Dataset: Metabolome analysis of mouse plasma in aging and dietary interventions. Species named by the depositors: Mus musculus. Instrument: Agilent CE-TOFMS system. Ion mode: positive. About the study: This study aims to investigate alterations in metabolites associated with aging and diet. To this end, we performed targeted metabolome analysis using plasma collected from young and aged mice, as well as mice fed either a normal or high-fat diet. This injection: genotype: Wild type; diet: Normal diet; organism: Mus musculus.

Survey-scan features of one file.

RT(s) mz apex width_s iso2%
2577 181.062 9.6e3 10 -
2577 249.090 4.7e3 17 -
2577 177.059 3.0e3 13 -
2578 205.030 1.2e4 21 -
2578 65.822 1.2e4 8 -
2578 65.864 1.1e4 5 -
2578 63.045 6.2e3 23 -
2578 97.171 4.0e3 17 -
2578 235.069 3.0e3 21 -
2578 131.032 2.9e3 26 -
2578 77.062 2.8e3 34 -
2578 203.054 6.2e3 19 -
2578 108.066 5.1e3 23 -
2578 293.072 5.0e3 16 -
2578 66.625 4.4e3 7 -
2578 68.071 2.5e3 5 -
2579 107.069 4.2e3 7 -
2579 67.025 3.2e3 10 -
2579 297.239 2.9e3 11 -
2580 123.066 2.9e3 24 -
2580 67.261 2.6e3 6 -
2580 109.051 3.7e3 23 -
2581 237.046 4.7e3 5 -
2582 457.353 3.0e3 43 -
2582 97.211 2.5e3 8 -
2583 67.030 3.3e3 5 -
2584 211.036 2.7e3 21 -
2584 107.073 4.0e3 23 -
2584 68.015 3.7e3 5 -
2584 219.021 2.6e3 23 -
2586 249.095 3.9e3 11 -
2588 115.037 3.5e3 89 -
2588 66.028 8.6e3 8 -
2590 425.220 7.9e3 11 -
2590 66.695 4.4e3 5 -
2590 68.019 3.8e3 16 -
2590 385.291 2.6e3 11 -
2592 207.017 5.0e3 7 -
2595 67.021 3.0e3 5 -
2596 385.291 2.6e3 15 -
2597 135.002 5.9e3 5 -
2598 68.018 4.0e3 5 -
2598 179.027 2.6e3 264 -
2599 67.337 2.6e3 9 -
2600 369.302 4.5e3 94 -
2600 66.385 6.4e3 5 -
2601 116.986 4.7e3 6 -
2601 162.996 3.8e3 5 -
2601 165.058 3.1e3 13 -
2602 67.365 2.6e3 7 -
2603 67.002 3.2e3 4 -
2605 66.029 8.8e3 8 -
2606 135.002 4.3e3 5 -
2606 162.991 3.9e3 6 -
2606 66.879 3.3e3 6 -
2607 83.149 3.0e3 20 -
2609 67.167 3.9e3 7 -
2610 66.531 5.0e3 5 -
2610 134.997 4.8e3 4 -
2611 93.019 7.0e3 29 -
2612 297.239 2.9e3 37 -
2613 116.996 5.0e3 8 -
2613 162.996 3.9e3 29 -
2613 165.059 3.5e3 5 -
2614 66.818 3.5e3 5 -
2615 66.230 8.4e3 9 -
2616 66.940 3.3e3 7 -
2616 65.935 9.8e3 7 -
2616 51.106 2.5e3 21 -
2618 66.196 9.4e3 5 -
2618 64.980 2.6e3 7 -
2618 165.063 3.8e3 6 -
2619 67.370 2.5e3 5 -
2623 66.851 3.5e3 7 -
2624 116.986 4.8e3 4 -
2624 117.010 3.1e3 4 -
2624 66.964 3.2e3 4 -
2625 66.029 8.9e3 12 -
2626 66.582 4.7e3 5 -
2626 107.069 4.0e3 17 -
2627 425.213 7.3e3 60 -
2627 66.366 6.4e3 6 -
2627 67.252 2.8e3 5 -
2628 116.996 5.7e3 4 -
2628 134.997 5.0e3 9 -
2628 165.059 3.8e3 28 -
2628 267.228 2.6e3 14 -
2628 385.291 2.6e3 17 -
2628 65.963 9.3e3 6 -
2628 369.302 4.3e3 52 -
2628 66.818 3.5e3 4 -
2630 97.171 8.8e3 113 -
2630 66.794 3.7e3 4 -
2630 87.042 3.3e3 92 -
2631 66.437 5.4e3 7 -
2632 68.021 4.2e3 19 -
2632 66.648 4.2e3 7 -
2632 87.080 2.5e3 20 -
2632 51.106 2.6e3 12 -
2633 68.017 4.2e3 7 -
2634 66.728 3.9e3 5 -
2634 66.832 3.8e3 11 -
2634 134.997 5.0e3 6 -
2636 64.017 4.0e3 90 -
2636 117.010 2.9e3 9 -
2637 93.023 6.1e3 7 -
2638 116.986 4.7e3 9 -
2638 64.019 3.4e3 9 -
2640 66.559 4.7e3 6 -
2640 297.239 2.9e3 19 -
2640 162.991 5.1e3 10 -
2640 84.962 3.3e3 27 -
2641 425.220 6.4e3 5 -
2644 66.408 5.8e3 7 -
2644 165.063 3.4e3 4 -
2644 65.977 9.1e3 5 -
2644 297.245 2.5e3 13 -
2646 66.024 8.7e3 12 -
2646 66.855 3.5e3 5 -
2646 66.371 6.0e3 7 -
2647 66.253 7.7e3 5 -
2648 107.072 3.8e3 22 -
2649 66.465 5.5e3 5 -
2650 116.986 5.0e3 10 -
2650 111.995 2.5e3 5 -
2652 68.021 4.1e3 43 -
2653 162.991 4.5e3 19 52
2653 385.291 2.8e3 90 -
2654 134.997 5.1e3 4 -
2654 162.995 3.9e3 13 -
2654 425.220 6.7e3 4 -
2656 67.219 3.0e3 7 -
2656 117.009 3.0e3 12 -
2658 65.968 8.9e3 9 -
2658 425.213 6.7e3 14 -
2659 107.073 3.9e3 6 -
2659 83.149 2.9e3 50 -
2662 267.229 2.5e3 9 -
2662 165.059 3.3e3 6 -
2664 66.484 5.4e3 7 -
2664 377.330 3.5e3 87 -
2664 74.136 2.5e3 5 -
2664 66.634 4.4e3 7 -
2665 84.077 2.5e3 69 -
2666 65.865 1.0e4 5 -
2666 67.247 2.8e3 3 -
2668 67.025 3.2e3 5 -
2668 67.342 2.7e3 5 -
2669 116.991 7.2e3 7 -
2669 162.995 3.9e3 12 -
2670 116.986 5.4e3 17 -
2670 66.959 3.2e3 11 -
2672 425.214 6.5e3 6 -
2673 107.073 3.6e3 7 -
2673 84.962 3.2e3 31 -
2674 67.247 2.8e3 4 -
2676 134.997 5.5e3 7 -
2676 66.578 4.7e3 6 -
2676 68.074 2.8e3 5 -
2677 107.069 3.9e3 6 -
2678 151.095 4.0e3 7 -
2678 51.105 2.6e3 88 -
2678 66.314 6.7e3 10 -
2680 65.939 9.5e3 5 -
2680 66.277 7.3e3 10 -
2680 369.302 4.6e3 17 -
2682 67.181 3.4e3 14 -
2682 65.902 1.0e4 7 -
2682 165.059 3.7e3 22 -
2683 66.931 3.3e3 9 -
2684 107.072 3.8e3 9 -
2684 67.002 3.0e3 7 -
2684 83.149 2.9e3 32 -
2686 65.846 1.1e4 7 -
2686 117.010 3.0e3 14 -
2686 66.196 9.8e3 5 -
2686 66.230 7.9e3 7 -
2686 182.033 2.9e3 13 -
2686 457.346 2.6e3 6 -
2686 135.027 2.6e3 5 -
2688 66.818 3.5e3 4 -
2688 66.625 4.5e3 5 -
2690 66.770 3.7e3 7 -
2690 297.246 2.6e3 11 -
2692 65.991 8.9e3 5 -
2692 457.354 2.6e3 5 -
2693 67.021 3.0e3 7 -
2693 182.038 2.5e3 6 -
2694 425.213 6.9e3 93 -
2694 66.639 4.6e3 11 -
2694 107.069 4.0e3 8 -
2697 134.997 6.6e3 31 -
2697 165.063 3.7e3 5 -
2697 84.963 2.7e3 4 -
2698 116.986 5.0e3 23 -
2698 182.033 3.3e3 198 -
2698 135.027 2.8e3 4 -
2699 69.000 4.7e3 5 -
2700 457.346 2.6e3 5 -
2702 66.804 3.6e3 5 -
2702 111.991 2.9e3 6 -
2702 64.017 4.2e3 22 -
2702 74.136 2.6e3 3 -
2704 67.200 3.0e3 4 -
2704 297.245 2.5e3 5 -
2704 67.276 2.7e3 5 -
2705 165.059 3.6e3 14 -
2706 66.029 8.5e3 7 -
2706 151.089 4.1e3 233 -
2706 68.998 6.0e3 288 -
2706 107.072 4.1e3 15 -
2707 116.996 5.8e3 6 -
2707 67.026 3.4e3 7 -
2708 66.230 8.0e3 11 -
2708 165.063 3.8e3 5 -
2708 87.080 2.7e3 21 -
2708 66.568 4.7e3 13 -
2708 68.020 4.1e3 21 -
2708 67.219 3.0e3 5 -
2709 162.991 4.0e3 11 -
2710 97.171 6.1e3 44 -
2710 297.239 2.8e3 7 -
2710 107.069 4.3e3 12 -
2710 66.926 3.4e3 7 -
2712 67.233 2.8e3 6 -
2712 64.984 2.6e3 7 -
2712 66.319 6.6e3 5 -
2713 97.203 4.2e3 5 -
2714 65.982 8.9e3 7 -
2716 66.413 5.7e3 6 -
2716 64.016 4.1e3 11 -
2716 165.063 4.0e3 7 -
2717 162.995 4.3e3 29 -
2717 111.991 2.5e3 12 -
2718 116.996 5.3e3 7 -
2720 67.021 3.2e3 7 -
2721 116.986 4.4e3 15 -
2721 117.006 2.7e3 6 -
2722 68.071 2.7e3 5 -
2723 66.230 7.9e3 7 -
2723 66.254 7.6e3 3 -
2724 107.072 3.8e3 21 -
2724 377.330 3.5e3 222 -
2724 67.181 3.2e3 6 -
2724 83.149 2.8e3 25 -
2724 87.080 2.6e3 7 -
2725 66.648 4.3e3 8 -
2728 182.038 2.6e3 12 -
2728 297.239 2.6e3 5 -
2730 64.018 4.1e3 37 -
2730 67.380 2.6e3 10 -
2732 68.017 3.9e3 13 -
2735 65.837 1.1e4 7 -
2736 66.024 8.6e3 5 -
2736 87.080 2.6e3 7 -
2737 67.030 3.3e3 6 -
2739 116.986 4.9e3 5 -
2739 117.010 3.1e3 4 -
2740 68.080 2.7e3 4 -
2743 87.080 3.0e3 4 -
2743 74.136 2.5e3 9 -
2744 153.030 7.2e3 257 -
2744 116.996 5.7e3 17 -
2744 385.291 2.7e3 144 -
2745 162.990 4.8e3 21 -
2745 165.063 3.9e3 3 -
2745 130.051 3.5e3 16 -
2746 65.944 9.8e3 5 -
2747 66.019 8.8e3 5 -
2747 66.375 6.2e3 4 -
2750 165.063 3.5e3 3 -
2750 251.073 3.1e3 179 -
2751 135.002 5.3e3 3 -
2751 68.020 4.0e3 16 -
2752 107.073 3.8e3 32 -
2752 297.245 2.7e3 22 -
2753 67.166 3.6e3 6 -
2754 311.254 4.7e3 49 -
2754 413.331 2.9e3 3 -
2754 68.079 2.7e3 5 -
2755 68.074 2.9e3 8 -
2756 457.353 3.0e3 87 -
2757 97.171 5.8e3 35 -
2757 66.540 4.8e3 7 -
2760 67.294 2.7e3 7 -
2760 68.071 2.6e3 5 -
2761 135.001 5.6e3 7 -
2761 66.846 3.6e3 8 -
2761 87.080 2.7e3 32 -
2762 68.017 4.3e3 7 -
2764 83.149 3.0e3 37 -
2764 74.136 2.6e3 15 -
2765 297.239 2.5e3 5 -
2766 165.063 3.8e3 5 -
2768 134.997 5.6e3 18 -
2768 116.996 5.0e3 11 -
2769 135.002 5.5e3 13 -
2770 116.986 4.5e3 13 -
2770 51.105 2.6e3 52 -
2771 425.220 6.0e3 7 -
2773 67.304 2.7e3 8 -
2773 331.031 2.5e3 9 -
2774 65.958 9.3e3 5 -
2774 64.971 2.6e3 5 -
2775 117.010 2.8e3 11 -
2776 313.016 3.4e3 24 -
2777 107.069 4.2e3 7 -
2778 66.024 8.6e3 7 -
2778 251.067 2.7e3 7 -
2779 233.006 4.9e3 21 -
2779 251.019 2.7e3 22 -
2779 297.239 2.6e3 30 -
2780 66.413 5.8e3 7 -
2782 151.095 4.1e3 6 -
2783 67.219 2.9e3 10 -
2784 165.063 3.5e3 8 -
2784 135.002 5.3e3 4 -
2784 66.484 5.1e3 3 -
2785 162.991 4.6e3 12 -
2786 66.465 5.3e3 5 -
2786 107.069 4.4e3 6 -
2788 68.022 4.2e3 21 -
2789 66.747 4.0e3 5 -
2790 65.939 9.6e3 5 -
2791 66.371 6.4e3 9 -
2792 107.073 4.2e3 33 -
2792 51.106 2.6e3 5 -
2793 66.912 3.3e3 3 -
2793 457.353 3.0e3 39 -
2793 97.211 2.5e3 5 -
2794 134.997 7.4e3 15 -
2794 93.050 5.7e3 5 -
2794 67.021 3.2e3 6 -
2794 429.320 2.5e3 183 -
2796 66.743 3.9e3 6 -
2798 55.037 1.2e4 510 -
2798 65.986 9.1e3 4 -
2798 97.172 5.0e3 11 -
2799 425.219 6.6e3 5 -
2799 297.245 2.6e3 8 -
2800 69.000 4.9e3 11 -
2800 87.080 2.7e3 15 -
2802 93.050 5.2e3 6 -
2802 116.986 8.2e3 15 -
2802 135.002 8.0e3 33 -
2802 162.991 5.7e3 42 -
2802 165.059 4.1e3 50 -
2802 84.962 3.5e3 12 -
2803 66.230 7.9e3 6 -
2803 67.356 2.5e3 9 -
2804 66.436 5.8e3 3 -
2804 66.502 5.0e3 3 -
2806 66.592 4.6e3 7 -
2806 67.209 2.9e3 5 -
2806 67.313 2.7e3 5 -
2807 67.002 3.1e3 5 -
2807 64.980 2.5e3 6 -
2808 93.054 5.0e3 5 -
2808 68.018 4.1e3 29 -
2808 67.026 3.1e3 5 -
2811 107.069 3.9e3 9 -
2812 66.399 6.1e3 9 -
2812 83.149 2.9e3 61 -
2814 97.173 3.8e3 10 -
2814 425.213 6.4e3 53 -
2814 66.940 3.4e3 9 -
2816 125.039 3.1e3 259 -
2816 297.245 2.6e3 9 -
2820 65.996 8.7e3 4 -
2820 74.135 2.5e3 5 -
2821 65.921 1.0e4 5 -
2821 66.282 7.2e3 6 -
2822 64.016 4.0e3 7 -
2825 116.996 6.1e3 8 -
2825 84.960 3.1e3 22 -
2828 67.021 3.0e3 7 -
2828 65.878 1.1e4 7 -
2829 107.073 3.9e3 8 -
2830 67.309 2.6e3 3 -
2830 425.220 6.8e3 9 -
2831 134.997 5.8e3 21 -
2832 65.921 9.8e3 5 -
2832 197.224 2.7e3 13 -
2833 66.295 7.0e3 5 -
2835 66.024 9.1e3 6 -
2835 93.050 4.8e3 13 -
2835 64.984 2.7e3 5 -
2837 369.302 4.5e3 157 -
2837 67.181 3.3e3 7 -
2838 117.010 3.0e3 7 -
2838 311.255 4.9e3 100 -
2838 66.983 3.1e3 5 -
2838 67.304 2.9e3 6 -
2839 151.089 3.9e3 14 -
2839 84.077 2.7e3 224 -
2840 66.399 5.7e3 6 -
2840 66.700 3.9e3 5 -
2840 68.020 4.1e3 8 -
2841 66.418 5.7e3 5 -
2842 66.926 3.4e3 7 -
